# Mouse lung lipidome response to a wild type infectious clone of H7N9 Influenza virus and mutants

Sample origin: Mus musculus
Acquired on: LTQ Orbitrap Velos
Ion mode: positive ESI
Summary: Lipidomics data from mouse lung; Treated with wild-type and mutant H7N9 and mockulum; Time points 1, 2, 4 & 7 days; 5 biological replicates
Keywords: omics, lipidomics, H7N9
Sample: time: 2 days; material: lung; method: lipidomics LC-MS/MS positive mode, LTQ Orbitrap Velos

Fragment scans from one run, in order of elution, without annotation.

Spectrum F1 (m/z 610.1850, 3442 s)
strong (>30%): 355.070
medium (5-30%): 149.045 221.085 239.095 281.052 285.010 299.062 400.986 415.037 418.996
weak (<5%): 167.056 225.043 266.999 344.977

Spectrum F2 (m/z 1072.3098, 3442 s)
strong (>30%): 355.097 1038.328
medium (5-30%): 281.131 282.128 341.081 356.129 371.108 429.167 430.157 445.217 446.342 503.181 504.178 578.227 1037.641
weak (<5%): 267.089 342.191 372.187 576.325 577.197 1022.099 1036.809

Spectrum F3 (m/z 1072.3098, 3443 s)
strong (>30%): 355.034 429.037 503.094 1037.217
medium (5-30%): 267.053 280.988 340.947 371.107 445.118 519.126 577.222 1036.559
weak (<5%): 248.968 250.971 325.019 326.984 576.541 799.067 815.184 1020.577 1021.314

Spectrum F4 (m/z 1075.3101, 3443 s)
strong (>30%): 1040.340
medium (5-30%): 281.028 355.094 356.153 357.083 429.155 430.125 431.094 432.143 446.169 504.157 1039.630
weak (<5%): 282.102 283.081 342.019 358.057 447.154 503.254 505.207 506.213 1023.151 1038.493

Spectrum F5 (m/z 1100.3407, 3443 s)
strong (>30%): 281.099 355.046 356.132 429.143 430.064 1038.313
medium (5-30%): 250.944 267.014 282.128 325.017 325.949 341.032 342.034 371.123 372.193 445.188 446.103 503.145 504.214 519.127 578.148 1037.500

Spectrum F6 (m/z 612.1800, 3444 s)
strong (>30%): 221.085 355.071 356.071 357.068
medium (5-30%): 149.045 167.056 222.085 223.081 239.095 241.092 281.052 282.052 283.049 285.010 286.011 287.007 299.062 300.063 301.060 402.984 417.036 420.993

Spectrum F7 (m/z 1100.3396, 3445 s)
strong (>30%): 280.982 355.070 371.146 429.111 445.195 503.136
medium (5-30%): 266.995 324.987 327.034 341.051 577.220 1037.275
weak (<5%): 251.005 265.105 297.037 342.009 355.867 414.993 725.252 815.321 1035.672 1036.623

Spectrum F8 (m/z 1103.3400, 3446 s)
strong (>30%): 281.002 341.099 355.180 356.140 357.139 358.247 371.158 429.162 430.062 431.157 503.171 505.148 1040.073
medium (5-30%): 267.010 282.066 343.051 372.106 373.101 432.162 445.133 504.139 579.128

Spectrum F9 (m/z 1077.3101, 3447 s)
strong (>30%): 1042.193
medium (5-30%): 281.115 282.974 343.045 355.024 356.024 357.029 358.016 359.027 430.104 431.171 432.048 504.128 505.111 506.130 579.085 1040.886
weak (<5%): 267.010 269.013 281.984 507.170 1026.000

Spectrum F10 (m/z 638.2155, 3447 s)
strong (>30%): 519.127 581.260 582.323 621.248
medium (5-30%): 280.891 305.319 311.285 355.097 369.216 371.092 415.095 429.029 475.980 520.192 525.320 561.244 593.257 619.834 620.501
weak (<5%): 340.241 356.091 490.578

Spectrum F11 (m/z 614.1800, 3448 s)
strong (>30%): 287.007 356.071 357.068 358.069 359.066
medium (5-30%): 149.045 151.042 221.085 222.085 223.081 239.095 241.092 283.049 285.010 286.010 288.008 299.063 301.059 355.071 402.984 404.980 419.034

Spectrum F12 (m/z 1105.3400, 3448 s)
strong (>30%): 356.180 357.183 431.138 1042.219
medium (5-30%): 267.131 268.082 281.151 282.981 343.245 355.155 358.093 359.181 372.197 373.324 430.210 432.273 446.166 448.286 503.412 504.262 505.321 508.214

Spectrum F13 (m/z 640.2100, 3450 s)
strong (>30%): 177.110 289.253 307.270 357.276 621.816 623.292
medium (5-30%): 149.163 191.206 255.179 283.258 311.169 355.955 431.240 474.190 551.886 559.397 563.117 577.669 580.304 582.254 583.347 587.401

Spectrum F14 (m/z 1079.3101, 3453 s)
strong (>30%): 1044.295

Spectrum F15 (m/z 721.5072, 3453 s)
strong (>30%): 184.074
medium (5-30%): 185.077 186.078
weak (<5%): 187.081

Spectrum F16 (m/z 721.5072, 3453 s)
strong (>30%): 184.013
medium (5-30%): 185.039 186.044 483.343 552.747 580.558 597.493 703.586
weak (<5%): 255.166 345.195 389.419 451.190 480.506 481.455 541.437 586.757 623.443 655.372 661.186 664.514 676.530 688.037

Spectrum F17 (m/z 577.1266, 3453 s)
strong (>30%): 220.986 280.985 355.064 415.031 489.085
medium (5-30%): 239.092 264.237 265.298 295.061 546.672 558.552 559.563
weak (<5%): 151.133 206.971 341.009 356.021 377.253 487.404 532.465 560.473

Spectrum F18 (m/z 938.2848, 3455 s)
strong (>30%): 355.222 429.215 889.285 903.408
medium (5-30%): 250.957 265.084 281.150 341.107 371.310 415.236 445.228 503.376 519.143 577.028 651.278 688.885 878.742 887.688 921.396
weak (<5%): 667.397 713.379 902.477

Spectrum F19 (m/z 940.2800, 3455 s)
strong (>30%): 357.104 429.126 891.262 905.332
medium (5-30%): 251.964 280.985 355.154 373.109 430.236 431.229 445.410 505.327 520.326 521.498 597.670 640.949 651.283 653.238 660.525 858.516
weak (<5%): 342.117 875.069

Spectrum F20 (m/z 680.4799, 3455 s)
strong (>30%): 557.595 662.543 663.460
medium (5-30%): 184.147 279.274 311.350 393.423 441.279 505.195 535.635 539.624 548.341 561.456 583.589 617.557 624.326 635.376 636.042 644.737
weak (<5%): 417.125 496.519 537.575

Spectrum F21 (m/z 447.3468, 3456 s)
strong (>30%): 141.070 289.066 431.068
medium (5-30%): 85.113 99.122 149.010 307.151
weak (<5%): 343.043 430.186

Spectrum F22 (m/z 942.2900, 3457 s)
strong (>30%): 355.096 429.092 430.242 431.193 520.332 892.696 893.368 907.287
medium (5-30%): 250.928 316.258 345.104 357.088 358.119 373.077 432.206 433.079 504.185 523.090 614.787 654.658 756.540 881.355

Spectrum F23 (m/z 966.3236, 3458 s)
strong (>30%): 355.047 429.063 889.159
medium (5-30%): 266.977 280.951 341.007 371.141 445.160 503.177 519.166 651.185 903.266
weak (<5%): 325.043 415.322 429.871 577.130 667.110 681.246 887.327

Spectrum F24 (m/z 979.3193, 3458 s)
strong (>30%): 371.356 566.072 641.675 711.056 712.082 730.646 744.349 772.148 840.614 856.761 932.573 960.907 961.856
medium (5-30%): 492.154 595.465 616.551 664.309 751.729 757.420 816.892 824.566 921.666

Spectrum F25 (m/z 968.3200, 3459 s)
strong (>30%): 355.017 357.069 429.055 430.109 431.072 891.263 905.379
medium (5-30%): 266.980 280.983 283.125 341.053 343.031 356.107 371.105 372.140 446.253 447.135 503.189 504.161 505.210 521.234 652.184

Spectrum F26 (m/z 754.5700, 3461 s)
strong (>30%): 392.319 393.317 394.284 613.601 736.626
medium (5-30%): 361.313 362.286 363.280 364.283 365.286 390.319 695.526
weak (<5%): 366.287 389.350 391.319 394.887

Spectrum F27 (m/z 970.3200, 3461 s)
strong (>30%): 355.146 357.046 358.070 373.019 429.132 430.120 431.166 432.182 808.679 893.172
medium (5-30%): 264.953 281.094 342.139 356.026 371.056 433.080 448.132 505.178 653.298 654.269 907.315 952.515

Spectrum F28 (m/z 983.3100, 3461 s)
strong (>30%): 357.104 429.287 431.145 644.789 749.556 906.349 919.579 965.807 966.517
medium (5-30%): 263.326 281.029 347.383 349.338 356.085 491.736 503.202 504.279 599.811 642.628 691.237 926.234 947.932

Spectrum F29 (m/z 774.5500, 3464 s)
strong (>30%): 731.544
medium (5-30%): 184.007 414.272 633.592 651.576
weak (<5%): 237.022 390.288 481.252 732.279

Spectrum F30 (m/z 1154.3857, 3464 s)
strong (>30%): 454.200 477.196 588.640 589.502 658.475 696.932 710.276 767.774 793.591 871.479 886.568 1013.396 1026.250 1108.252 1109.381 1136.500
medium (5-30%): 585.274 636.190 703.348 808.886 979.962 1098.180
